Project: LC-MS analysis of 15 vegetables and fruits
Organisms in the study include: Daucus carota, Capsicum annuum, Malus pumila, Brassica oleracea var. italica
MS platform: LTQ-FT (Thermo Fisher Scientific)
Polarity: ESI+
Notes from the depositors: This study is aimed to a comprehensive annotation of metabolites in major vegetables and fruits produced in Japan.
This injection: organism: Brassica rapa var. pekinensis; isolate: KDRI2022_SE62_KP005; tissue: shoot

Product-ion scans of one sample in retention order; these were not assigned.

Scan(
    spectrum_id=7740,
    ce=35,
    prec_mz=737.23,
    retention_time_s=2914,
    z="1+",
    masses=[207.01, 290.97, 351.04, 369.08, 403.13, 415.14, 418.16, 421.07, 561.14, 564.31, 574.92, 597.37, 668.65, 675.58, 676.80, 680.72, 691.46, 692.24, 699.86, 718.58, 719.35],
    heights=[169, 25, 103, 999, 30, 14, 10, 12, 21, 12, 60, 13, 11, 15, 17, 11, 21, 11, 12, 35, 32]
)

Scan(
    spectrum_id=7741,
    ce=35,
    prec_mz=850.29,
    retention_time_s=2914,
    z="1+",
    masses=[411.17, 486.37, 532.21, 590.01, 596.15, 609.94, 670.62, 695.18, 697.20, 722.35, 727.14, 729.11, 761.44, 813.70, 818.19, 832.32, 835.10],
    heights=[20, 14, 22, 10, 19, 18, 25, 96, 154, 14, 603, 999, 27, 14, 82, 48, 12]
)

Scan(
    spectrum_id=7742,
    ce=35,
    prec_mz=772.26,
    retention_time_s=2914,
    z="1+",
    masses=[264.33, 325.31, 352.14, 398.38, 399.21, 405.29, 429.10, 441.14, 471.22, 503.47, 506.27, 552.12, 556.99, 563.02, 564.38, 577.53, 578.29, 612.43, 618.05, 621.19, 627.40, 640.25, 685.43, 699.32, 700.30, 723.06, 724.37, 725.47, 728.62, 737.14, 741.35, 742.92, 743.55, 754.10, 755.25, 756.25],
    heights=[43, 80, 19, 37, 37, 23, 17, 14, 591, 14, 51, 14, 77, 96, 23, 18, 14, 75, 45, 34, 31, 28, 52, 39, 41, 59, 86, 28, 42, 17, 999, 48, 78, 88, 325, 90]
)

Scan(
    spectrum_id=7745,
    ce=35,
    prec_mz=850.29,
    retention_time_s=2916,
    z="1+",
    masses=[358.96, 532.22, 596.15, 688.15, 695.22, 697.13, 727.14, 729.23, 783.60, 811.93, 817.74, 818.45, 820.18, 830.21, 832.04],
    heights=[16, 25, 36, 11, 124, 140, 548, 999, 16, 11, 94, 28, 14, 17, 57]
)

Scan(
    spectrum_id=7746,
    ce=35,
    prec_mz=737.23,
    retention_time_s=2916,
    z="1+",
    masses=[207.06, 235.28, 290.90, 351.04, 368.54, 369.16, 421.20, 501.95, 530.07, 536.45, 575.38, 599.28, 600.30, 612.06, 617.14, 643.85, 693.26, 695.11, 696.92, 701.71, 717.87, 718.77],
    heights=[132, 10, 11, 168, 63, 999, 11, 15, 13, 10, 27, 18, 12, 11, 11, 14, 16, 19, 14, 19, 39, 18]
)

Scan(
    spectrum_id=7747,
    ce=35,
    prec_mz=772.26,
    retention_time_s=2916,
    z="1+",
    masses=[259.13, 279.37, 325.26, 370.04, 390.85, 399.36, 426.09, 427.95, 441.40, 471.22, 475.17, 490.27, 497.57, 501.13, 531.35, 532.19, 567.18, 594.26, 596.83, 618.20, 644.92, 654.24, 658.35, 681.20, 687.99, 688.99, 706.17, 724.01, 736.10, 741.21, 743.54, 753.29, 754.02, 755.22, 756.12, 763.91],
    heights=[49, 23, 38, 60, 30, 47, 17, 39, 27, 842, 39, 22, 31, 38, 90, 101, 23, 36, 16, 21, 67, 18, 20, 42, 22, 19, 26, 89, 24, 999, 37, 19, 46, 89, 148, 40]
)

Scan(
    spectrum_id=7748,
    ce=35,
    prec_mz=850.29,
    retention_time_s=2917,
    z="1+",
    masses=[362.16, 386.32, 417.01, 435.19, 452.42, 511.24, 516.50, 583.12, 591.22, 596.42, 653.76, 663.82, 667.19, 669.49, 688.32, 696.27, 697.33, 698.19, 702.13, 703.04, 727.13, 728.22, 729.57, 730.31, 747.33, 757.06, 769.45, 787.98, 801.12, 807.26, 817.95, 819.07, 824.05, 828.53, 832.70, 833.41],
    heights=[21, 13, 13, 28, 12, 18, 19, 14, 27, 45, 16, 14, 17, 12, 27, 39, 123, 166, 13, 29, 176, 621, 513, 999, 38, 11, 34, 25, 17, 27, 48, 202, 12, 15, 68, 109]
)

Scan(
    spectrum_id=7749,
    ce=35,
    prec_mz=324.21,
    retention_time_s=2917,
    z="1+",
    masses=[212.11, 268.12, 306.18],
    heights=[29, 999, 11]
)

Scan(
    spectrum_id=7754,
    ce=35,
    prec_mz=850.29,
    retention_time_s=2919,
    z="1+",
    masses=[595.93, 643.28, 668.64, 695.16, 696.37, 697.18, 711.39, 726.54, 727.15, 728.51, 729.14, 762.32, 776.27, 806.22, 809.35, 817.65, 818.25, 832.42],
    heights=[17, 15, 16, 110, 12, 121, 10, 25, 505, 52, 999, 19, 25, 11, 14, 15, 99, 61]
)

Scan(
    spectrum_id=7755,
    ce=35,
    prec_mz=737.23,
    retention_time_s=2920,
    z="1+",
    masses=[206.94, 246.83, 291.17, 344.00, 351.12, 368.98, 416.20, 557.35, 574.20, 575.24, 657.05, 718.69, 719.50],
    heights=[125, 11, 13, 12, 123, 999, 10, 10, 20, 24, 14, 15, 16]
)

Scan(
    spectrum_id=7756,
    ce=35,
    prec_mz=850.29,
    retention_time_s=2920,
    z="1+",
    masses=[386.24, 398.30, 414.16, 442.97, 469.15, 533.39, 534.61, 574.66, 576.13, 596.12, 599.17, 623.14, 653.78, 678.34, 695.24, 696.41, 697.08, 698.19, 701.31, 727.18, 728.12, 729.41, 730.24, 779.48, 789.29, 790.14, 803.27, 804.80, 808.59, 814.07, 819.09, 820.90, 833.14],
    heights=[11, 11, 21, 14, 17, 52, 21, 22, 22, 10, 17, 11, 67, 17, 96, 101, 25, 216, 10, 120, 522, 286, 999, 19, 41, 37, 18, 14, 12, 12, 140, 11, 44]
)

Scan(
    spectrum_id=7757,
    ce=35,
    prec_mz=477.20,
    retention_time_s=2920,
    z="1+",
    masses=[162.02, 175.09, 176.27, 234.03, 249.02, 251.02, 253.05, 257.15, 263.05, 267.01, 283.28, 289.21, 315.17, 324.33, 329.11, 330.56, 333.24, 335.12, 386.29, 391.79, 395.71, 401.39, 409.79, 413.37, 414.31, 415.55, 417.26, 429.71, 438.96, 441.17, 444.93, 447.22, 459.29, 460.36, 461.25, 462.93],
    heights=[102, 60, 180, 77, 196, 171, 161, 392, 314, 136, 248, 204, 248, 258, 162, 170, 95, 128, 162, 127, 128, 314, 246, 315, 77, 301, 412, 280, 408, 348, 187, 314, 999, 339, 78, 737]
)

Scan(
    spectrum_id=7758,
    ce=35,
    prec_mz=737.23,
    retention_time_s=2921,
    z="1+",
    masses=[207.09, 235.21, 266.91, 278.12, 283.18, 291.34, 303.18, 315.11, 320.87, 351.14, 351.89, 367.11, 369.08, 369.98, 415.03, 427.36, 463.11, 543.10, 555.19, 558.13, 575.15, 576.33, 612.98, 629.17, 640.41, 665.40, 680.00, 683.09, 690.30, 694.89, 700.30, 705.17, 707.18, 719.21, 720.22, 722.87],
    heights=[99, 17, 23, 24, 25, 34, 23, 16, 37, 200, 100, 18, 999, 571, 24, 46, 21, 34, 24, 24, 50, 19, 29, 19, 17, 70, 46, 25, 21, 45, 27, 31, 46, 28, 57, 59]
)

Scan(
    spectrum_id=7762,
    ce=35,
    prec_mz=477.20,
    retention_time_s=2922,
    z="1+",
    masses=[175.80, 179.10, 195.23, 216.97, 242.08, 278.11, 283.22, 290.13, 297.39, 305.27, 315.98, 318.19, 329.19, 333.43, 342.22, 374.30, 375.17, 376.37, 389.25, 413.17, 414.88, 419.40, 427.50, 430.26, 431.41, 445.54, 447.18, 458.39, 459.28, 460.26],
    heights=[66, 121, 141, 79, 122, 146, 295, 133, 86, 79, 156, 115, 164, 151, 73, 103, 67, 37, 55, 314, 145, 68, 97, 182, 115, 278, 121, 783, 999, 580]
)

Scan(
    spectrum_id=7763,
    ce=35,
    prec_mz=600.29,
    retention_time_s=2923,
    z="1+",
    masses=[183.00, 197.25, 215.17, 231.28, 232.95, 239.24, 257.10, 259.18, 274.16, 275.27, 289.13, 306.41, 307.36, 308.12, 323.29, 351.41, 359.38, 387.24, 417.16, 427.17, 435.35, 436.36, 451.97, 453.33, 454.70, 471.07, 480.19, 515.96, 525.31, 546.37, 556.39, 558.89, 564.35, 568.04, 582.13, 582.81],
    heights=[35, 30, 28, 29, 23, 61, 708, 22, 85, 30, 17, 35, 34, 113, 90, 47, 20, 43, 59, 54, 734, 18, 48, 117, 22, 999, 37, 19, 163, 34, 48, 18, 82, 19, 307, 19]
)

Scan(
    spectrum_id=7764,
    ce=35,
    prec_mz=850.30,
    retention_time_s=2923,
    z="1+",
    masses=[352.11, 374.29, 401.03, 449.48, 503.10, 531.97, 550.26, 576.14, 588.19, 671.22, 695.60, 696.36, 698.13, 699.78, 703.45, 706.62, 708.36, 728.17, 729.24, 730.26, 744.64, 753.36, 775.16, 776.53, 801.47, 807.09, 819.15, 831.56, 832.92, 839.70, 842.10],
    heights=[35, 23, 13, 54, 27, 37, 31, 13, 19, 61, 92, 130, 270, 33, 26, 14, 16, 882, 284, 999, 27, 17, 37, 22, 16, 57, 103, 62, 19, 19, 78]
)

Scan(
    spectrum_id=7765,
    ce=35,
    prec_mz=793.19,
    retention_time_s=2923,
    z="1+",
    masses=[569.12, 626.32, 749.17, 756.64, 774.57, 775.33],
    heights=[999, 10, 48, 12, 12, 19]
)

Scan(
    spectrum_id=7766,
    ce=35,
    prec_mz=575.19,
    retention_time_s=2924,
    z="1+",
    masses=[171.89, 175.07, 179.19, 183.99, 204.17, 206.03, 206.98, 225.03, 226.34, 248.99, 302.99, 315.18, 333.17, 350.82, 357.80, 369.03, 375.31, 384.93, 401.63, 411.17, 422.99, 433.31, 437.28, 441.16, 452.67, 453.33, 459.07, 463.18, 478.84, 521.35, 530.00, 531.46, 539.22, 543.26, 557.05, 559.98],
    heights=[84, 79, 32, 38, 212, 227, 957, 38, 39, 484, 56, 70, 144, 83, 36, 386, 43, 38, 51, 33, 41, 36, 38, 31, 64, 192, 47, 33, 43, 53, 226, 38, 139, 103, 999, 60]
)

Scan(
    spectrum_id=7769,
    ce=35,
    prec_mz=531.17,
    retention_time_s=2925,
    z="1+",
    masses=[175.02, 207.11, 225.10, 291.16, 302.93, 351.12, 369.05, 397.30, 513.19],
    heights=[89, 815, 11, 39, 23, 340, 999, 83, 72]
)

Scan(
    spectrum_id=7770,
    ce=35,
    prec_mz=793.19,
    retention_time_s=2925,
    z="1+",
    masses=[569.13, 728.78, 775.35],
    heights=[999, 13, 26]
)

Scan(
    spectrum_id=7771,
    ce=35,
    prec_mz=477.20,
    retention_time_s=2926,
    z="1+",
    masses=[165.77, 187.16, 192.16, 199.39, 226.82, 240.83, 244.98, 269.15, 271.11, 275.11, 286.19, 291.19, 293.51, 295.21, 361.28, 367.15, 371.43, 377.15, 396.01, 402.03, 421.31, 432.92, 439.22, 441.22, 443.54, 445.11, 446.09, 447.34, 459.22, 460.39, 467.73],
    heights=[96, 77, 58, 125, 58, 68, 48, 106, 48, 106, 125, 121, 48, 43, 43, 108, 130, 141, 139, 82, 113, 182, 64, 178, 130, 77, 72, 101, 999, 254, 798]
)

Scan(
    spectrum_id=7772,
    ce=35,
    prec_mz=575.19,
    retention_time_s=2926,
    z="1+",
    masses=[172.04, 175.05, 204.13, 206.00, 207.11, 207.97, 216.95, 235.61, 249.01, 258.88, 270.20, 273.09, 314.05, 315.21, 333.21, 351.22, 358.15, 368.28, 369.05, 413.13, 421.00, 451.22, 453.12, 454.27, 462.25, 468.38, 493.74, 521.19, 530.34, 534.08, 539.23, 543.44, 547.17, 554.96, 557.06, 557.74],
    heights=[46, 125, 327, 131, 999, 39, 80, 43, 851, 56, 55, 43, 41, 297, 138, 100, 36, 148, 565, 77, 115, 72, 51, 35, 36, 50, 65, 66, 170, 54, 325, 153, 119, 43, 855, 37]
)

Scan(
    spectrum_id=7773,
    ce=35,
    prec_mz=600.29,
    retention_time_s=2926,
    masses=[171.04, 172.99, 178.83, 181.00, 183.02, 189.08, 197.11, 199.26, 212.77, 239.27, 257.22, 259.21, 274.16, 275.23, 289.21, 307.24, 308.13, 323.33, 351.26, 359.15, 368.16, 409.25, 427.18, 435.20, 437.33, 452.63, 453.24, 471.19, 480.06, 507.44, 525.27, 541.04, 564.21, 577.07, 582.31, 583.30],
    heights=[16, 16, 28, 26, 67, 17, 21, 31, 24, 76, 718, 15, 66, 51, 36, 44, 130, 27, 65, 18, 32, 28, 46, 750, 23, 69, 125, 999, 51, 24, 203, 17, 94, 16, 196, 16]
)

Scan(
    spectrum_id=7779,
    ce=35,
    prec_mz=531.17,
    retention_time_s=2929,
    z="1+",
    masses=[174.95, 206.97, 224.99, 291.00, 351.00, 368.98, 397.22, 513.16],
    heights=[82, 751, 41, 41, 320, 999, 45, 16]
)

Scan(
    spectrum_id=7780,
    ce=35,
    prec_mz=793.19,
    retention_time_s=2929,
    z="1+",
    masses=[569.13, 587.16, 749.28, 774.48, 775.39],
    heights=[999, 17, 13, 30, 33]
)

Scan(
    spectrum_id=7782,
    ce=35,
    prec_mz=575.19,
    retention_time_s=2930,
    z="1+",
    masses=[171.85, 175.12, 204.02, 206.18, 207.07, 217.13, 221.17, 248.40, 249.07, 270.93, 296.19, 303.14, 315.10, 333.13, 350.82, 368.91, 393.26, 413.10, 421.31, 436.32, 445.21, 450.32, 457.29, 471.25, 481.21, 486.25, 490.69, 521.00, 526.86, 530.25, 531.39, 539.06, 543.36, 547.20, 557.06, 558.56],
    heights=[23, 100, 241, 204, 999, 63, 77, 43, 592, 34, 30, 26, 153, 97, 86, 589, 38, 26, 83, 37, 27, 22, 30, 22, 49, 25, 27, 26, 38, 205, 32, 181, 40, 100, 860, 31]
)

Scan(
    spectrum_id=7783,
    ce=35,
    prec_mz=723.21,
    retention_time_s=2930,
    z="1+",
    masses=[207.02, 261.17, 294.96, 333.08, 334.40, 337.05, 351.18, 355.12, 361.06, 368.98, 369.63, 389.07, 402.94, 416.04, 418.19, 420.00, 421.16, 443.15, 518.42, 527.03, 557.26, 560.44, 589.42, 609.35, 625.42, 648.18, 661.78, 694.40, 704.38, 705.37],
    heights=[152, 13, 11, 15, 13, 96, 78, 493, 17, 999, 10, 13, 11, 12, 15, 17, 12, 13, 15, 18, 26, 16, 14, 17, 24, 22, 49, 41, 132, 39]
)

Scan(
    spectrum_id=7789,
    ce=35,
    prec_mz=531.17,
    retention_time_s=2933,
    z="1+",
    masses=[174.98, 207.07, 224.93, 291.10, 333.00, 351.04, 369.06, 397.16, 513.34],
    heights=[72, 753, 14, 20, 17, 337, 999, 39, 15]
)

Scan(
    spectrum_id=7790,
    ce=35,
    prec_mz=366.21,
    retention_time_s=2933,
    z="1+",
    masses=[108.97, 123.02, 126.91, 150.94, 168.97, 180.01, 186.94, 203.87, 269.31, 313.22, 320.65, 348.06, 349.17, 356.89],
    heights=[145, 21, 155, 25, 87, 38, 999, 31, 12, 13, 11, 44, 13, 22]
)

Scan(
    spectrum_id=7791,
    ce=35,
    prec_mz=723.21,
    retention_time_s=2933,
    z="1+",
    masses=[207.06, 259.07, 262.99, 277.12, 291.28, 297.37, 308.02, 337.09, 345.31, 349.07, 351.12, 355.02, 368.99, 385.09, 419.21, 433.99, 466.13, 472.05, 489.71, 494.49, 532.94, 540.93, 560.02, 561.09, 563.14, 601.11, 612.25, 628.39, 646.95, 654.60, 661.80, 686.76, 687.38, 690.64, 691.31, 704.54],
    heights=[276, 15, 26, 30, 27, 18, 24, 89, 22, 16, 182, 736, 999, 16, 20, 18, 13, 34, 20, 19, 15, 25, 15, 107, 27, 24, 17, 18, 27, 13, 13, 34, 19, 32, 35, 40]
)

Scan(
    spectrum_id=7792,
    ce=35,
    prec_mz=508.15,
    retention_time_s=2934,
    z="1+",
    masses=[346.12, 388.21],
    heights=[999, 24]
)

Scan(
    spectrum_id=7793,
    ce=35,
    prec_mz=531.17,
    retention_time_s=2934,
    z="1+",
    masses=[174.99, 205.80, 206.99, 208.07, 220.19, 225.05, 291.23, 291.93, 333.01, 345.27, 351.03, 352.09, 369.04, 370.09, 372.64, 386.01, 398.14, 420.00, 425.59, 429.21, 486.29, 496.61, 509.61, 514.11, 514.88, 522.96],
    heights=[52, 11, 551, 455, 10, 15, 16, 17, 12, 13, 116, 259, 541, 999, 15, 14, 67, 10, 13, 23, 16, 12, 10, 44, 11, 16]
)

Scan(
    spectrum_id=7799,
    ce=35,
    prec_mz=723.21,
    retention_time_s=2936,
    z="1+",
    masses=[207.04, 219.20, 225.20, 230.85, 259.09, 272.17, 276.74, 337.23, 351.17, 355.11, 369.15, 374.83, 403.15, 439.06, 457.63, 512.14, 523.14, 529.24, 542.24, 543.24, 557.73, 560.59, 575.32, 598.68, 625.26, 633.14, 661.08, 679.62, 687.34, 691.51, 693.34, 695.33, 704.26, 705.26],
    heights=[245, 11, 12, 12, 32, 23, 15, 68, 84, 574, 999, 14, 26, 12, 37, 13, 19, 13, 16, 16, 20, 29, 18, 18, 21, 10, 47, 27, 15, 32, 25, 49, 69, 80]
)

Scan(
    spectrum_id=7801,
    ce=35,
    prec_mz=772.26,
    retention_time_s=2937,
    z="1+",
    masses=[333.20, 341.41, 351.11, 369.09, 384.17, 469.54, 504.86, 530.99, 683.53, 685.59, 709.08, 727.82, 735.97, 737.02, 741.29, 753.59, 755.02],
    heights=[11, 11, 88, 348, 14, 10, 12, 999, 18, 10, 13, 16, 29, 28, 38, 13, 12]
)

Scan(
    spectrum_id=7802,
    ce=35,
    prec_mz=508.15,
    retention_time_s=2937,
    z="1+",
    masses=[346.09, 388.27, 490.14],
    heights=[999, 28, 13]
)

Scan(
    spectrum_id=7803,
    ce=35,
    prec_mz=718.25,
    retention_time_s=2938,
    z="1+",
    masses=[201.13, 207.01, 219.12, 251.05, 259.09, 271.13, 277.11, 300.81, 309.16, 323.19, 339.17, 355.17, 371.13, 373.11, 377.41, 387.25, 393.16, 424.97, 434.99, 442.21, 442.82, 453.42, 458.48, 524.29, 532.51, 579.01, 579.62, 584.58, 587.45, 596.77, 624.01, 647.80, 670.60, 675.17, 680.90, 682.24],
    heights=[19, 59, 896, 21, 18, 28, 18, 13, 18, 49, 49, 199, 999, 55, 15, 13, 20, 497, 39, 92, 45, 19, 14, 23, 13, 100, 35, 16, 27, 375, 16, 21, 29, 13, 13, 41]
)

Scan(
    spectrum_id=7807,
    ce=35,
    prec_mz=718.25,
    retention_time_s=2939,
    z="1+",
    masses=[201.00, 206.93, 219.01, 236.51, 251.21, 271.19, 277.24, 280.89, 283.85, 311.18, 328.80, 339.08, 344.88, 353.19, 355.24, 358.23, 371.18, 373.13, 415.15, 424.99, 439.29, 441.48, 442.31, 510.40, 535.40, 549.33, 574.18, 579.09, 595.77, 596.74, 657.83, 668.23, 669.11, 672.11, 691.07, 699.49],
    heights=[23, 56, 999, 20, 46, 33, 35, 13, 16, 30, 13, 72, 15, 37, 152, 20, 704, 21, 14, 362, 15, 21, 29, 21, 23, 32, 15, 120, 28, 203, 25, 33, 15, 13, 30, 38]
)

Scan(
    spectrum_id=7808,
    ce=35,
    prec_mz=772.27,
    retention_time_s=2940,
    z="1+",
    masses=[237.26, 260.96, 315.24, 342.09, 350.99, 368.98, 448.03, 466.38, 510.16, 531.04, 533.55, 582.57, 590.54, 620.38, 659.04, 674.16, 676.27, 696.47, 707.53, 723.68, 725.63, 728.54, 736.99, 751.88, 753.89, 759.92, 772.09],
    heights=[13, 15, 18, 14, 210, 299, 18, 24, 17, 999, 15, 35, 12, 17, 29, 26, 15, 104, 55, 21, 20, 22, 22, 11, 56, 43, 20]
)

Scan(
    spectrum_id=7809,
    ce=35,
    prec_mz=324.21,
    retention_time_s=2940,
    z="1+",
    masses=[212.02, 268.11, 306.03],
    heights=[29, 999, 11]
)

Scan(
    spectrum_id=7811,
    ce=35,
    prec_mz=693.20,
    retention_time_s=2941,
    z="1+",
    masses=[207.00, 321.04, 325.11, 333.36, 337.15, 339.06, 345.13, 354.87, 369.02, 383.23, 451.02, 463.19, 480.26, 481.19, 487.21, 490.97, 495.75, 521.18, 530.64, 531.32, 533.05, 603.09, 613.94, 617.56, 633.50, 638.16, 644.88, 646.78, 653.44, 657.30, 661.69, 674.22, 675.22, 678.71, 684.40, 692.88],
    heights=[483, 200, 291, 102, 172, 999, 185, 585, 534, 53, 58, 54, 53, 48, 68, 240, 89, 215, 146, 251, 92, 239, 68, 60, 76, 41, 58, 170, 225, 94, 41, 140, 195, 85, 120, 41]
)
